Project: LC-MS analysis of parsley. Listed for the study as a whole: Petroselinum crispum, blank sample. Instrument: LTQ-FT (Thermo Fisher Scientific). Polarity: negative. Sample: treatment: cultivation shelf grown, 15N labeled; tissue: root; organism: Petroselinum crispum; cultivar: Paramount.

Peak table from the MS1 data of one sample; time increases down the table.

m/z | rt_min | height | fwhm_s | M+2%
1203.3955 | 49.47 | 4.0e4 | 14 | 23
835.0671 | 49.47 | 1.7e4 | 22 | -
181.0717 | 49.47 | 1.6e4 | 82 | -
783.2503 | 49.47 | 1.4e4 | 14 | -
759.2142 | 49.51 | 4.2e4 | 16 | -
715.1727 | 49.51 | 1.7e4 | 19 | -
567.2086 | 49.55 | 3.5e4 | 14 | -
583.1671 | 49.59 | 2.4e4 | 19 | -
567.2297 | 49.59 | 1.5e4 | 14 | -
493.2292 | 49.63 | 2.9e4 | 21 | -
877.3046 | 49.67 | 6.0e4 | 16 | 8
573.1254 | 49.67 | 5.7e4 | 23 | -
639.2293 | 49.67 | 3.9e4 | 14 | -
893.2996 | 49.67 | 1.8e4 | 30 | -
777.2247 | 49.67 | 1.4e4 | 16 | -
876.3075 | 49.67 | 1.3e4 | 16 | -
467.2135 | 49.71 | 1.9e4 | 14 | -
819.1989 | 49.71 | 1.3e4 | 18 | -
457.1351 | 49.71 | 1.3e4 | 16 | -
691.1880 | 49.75 | 2.5e4 | 21 | -
1133.3902 | 49.75 | 1.8e4 | 45 | -
873.2824 | 49.75 | 1.3e4 | 14 | -
665.2085 | 49.78 | 2.0e4 | 16 | 59
867.3110 | 49.78 | 1.4e4 | 16 | -
577.1931 | 49.82 | 1.4e4 | 18 | -
577.2870 | 49.82 | 1.2e4 | 36 | -
865.2930 | 49.86 | 6.7e4 | 27 | 10
941.3454 | 49.86 | 5.8e4 | 24 | 15
691.1512 | 49.86 | 5.4e4 | 31 | -
713.2089 | 49.86 | 2.1e4 | 16 | -
551.1410 | 49.86 | 1.9e4 | 16 | -
895.3401 | 49.86 | 1.5e4 | 20 | -
607.1670 | 49.93 | 4.9e4 | 13 | -
670.1625 | 49.93 | 1.2e4 | 11 | -
269.0455 | 49.97 | 4.4e4 | 7 | -
1125.2748 | 50.01 | 5.6e4 | 11 | 20
873.2729 | 50.01 | 3.2e4 | 15 | -
607.2974 | 50.08 | 3.3e4 | 13 | -
759.1083 | 50.08 | 3.2e4 | 20 | -
1167.2501 | 50.08 | 2.7e4 | 15 | 14
553.0757 | 50.08 | 1.2e4 | 19 | -
647.1381 | 50.11 | 4.3e4 | 17 | -
1253.2518 | 50.11 | 3.3e4 | 15 | 23
651.1203 | 50.11 | 2.9e4 | 19 | -
776.1514 | 50.11 | 2.8e4 | 11 | -
699.1775 | 50.11 | 2.8e4 | 19 | -
580.0946 | 50.11 | 2.6e4 | 21 | -
541.1565 | 50.11 | 1.8e4 | 30 | -
181.0715 | 50.11 | 1.7e4 | 36 | -
1021.1911 | 50.11 | 1.2e4 | 15 | -
1203.3224 | 50.15 | 3.8e4 | 15 | 26
626.1202 | 50.15 | 3.4e4 | 13 | -
481.2293 | 50.15 | 3.2e4 | 15 | -
765.1516 | 50.18 | 5.6e4 | 37 | 7
715.2929 | 50.18 | 1.7e4 | 13 | -
611.2556 | 50.18 | 1.5e4 | 15 | -
739.1874 | 50.18 | 1.4e4 | 15 | -
1081.2481 | 50.18 | 1.2e4 | 17 | -
549.2558 | 50.18 | 1.1e4 | 15 | -
511.0552 | 50.22 | 6.7e4 | 19 | 4
1071.3215 | 50.22 | 1.2e4 | 15 | -
579.3022 | 50.26 | 5.3e4 | 13 | -
519.2449 | 50.26 | 1.2e4 | 11 | -
503.0833 | 50.33 | 3.7e4 | 30 | -
509.2240 | 50.33 | 3.3e4 | 15 | -
543.1720 | 50.33 | 3.2e4 | 13 | -
597.1824 | 50.33 | 2.8e4 | 30 | -
771.2138 | 50.33 | 2.8e4 | 15 | -
511.1821 | 50.33 | 1.6e4 | 15 | -
585.1825 | 50.33 | 1.3e4 | 15 | -
181.0716 | 50.36 | 1.5e4 | 41 | -
577.2867 | 50.40 | 1.7e4 | 17 | -
459.1872 | 50.40 | 1.6e4 | 17 | -
469.2290 | 50.40 | 1.2e4 | 17 | -
661.2706 | 50.44 | 3.3e4 | 17 | -
907.3032 | 50.44 | 1.3e4 | 31 | -
995.2467 | 50.44 | 1.2e4 | 17 | -
585.2400 | 50.47 | 1.2e4 | 17 | -
451.0915 | 50.53 | 3.4e4 | 21 | -
867.3087 | 50.57 | 2.0e4 | 17 | 20
1011.3352 | 50.57 | 1.3e4 | 15 | -
703.1875 | 50.57 | 1.2e4 | 21 | -
481.2291 | 50.61 | 4.9e4 | 15 | -
569.1875 | 50.61 | 3.1e4 | 13 | -
451.0705 | 50.64 | 5.9e4 | 25 | 5
1015.2735 | 50.68 | 3.6e4 | 10 | 23
875.2891 | 50.68 | 2.3e4 | 25 | -
715.2924 | 50.68 | 2.2e4 | 15 | -
181.0714 | 50.68 | 1.6e4 | 69 | -
605.1879 | 50.71 | 2.7e4 | 23 | -
949.2442 | 50.71 | 2.2e4 | 12 | -
621.1825 | 50.71 | 1.7e4 | 17 | -
799.1736 | 50.75 | 6.0e4 | 17 | 11
533.1432 | 50.75 | 2.5e4 | 15 | 29
627.2063 | 50.75 | 2.4e4 | 15 | -
631.1886 | 50.75 | 1.7e4 | 15 | -
1041.3471 | 50.75 | 1.6e4 | 10 | -
815.0981 | 50.78 | 1.3e4 | 23 | -
549.1617 | 50.81 | 6.0e4 | 17 | -
1167.3953 | 50.81 | 5.4e4 | 12 | 24
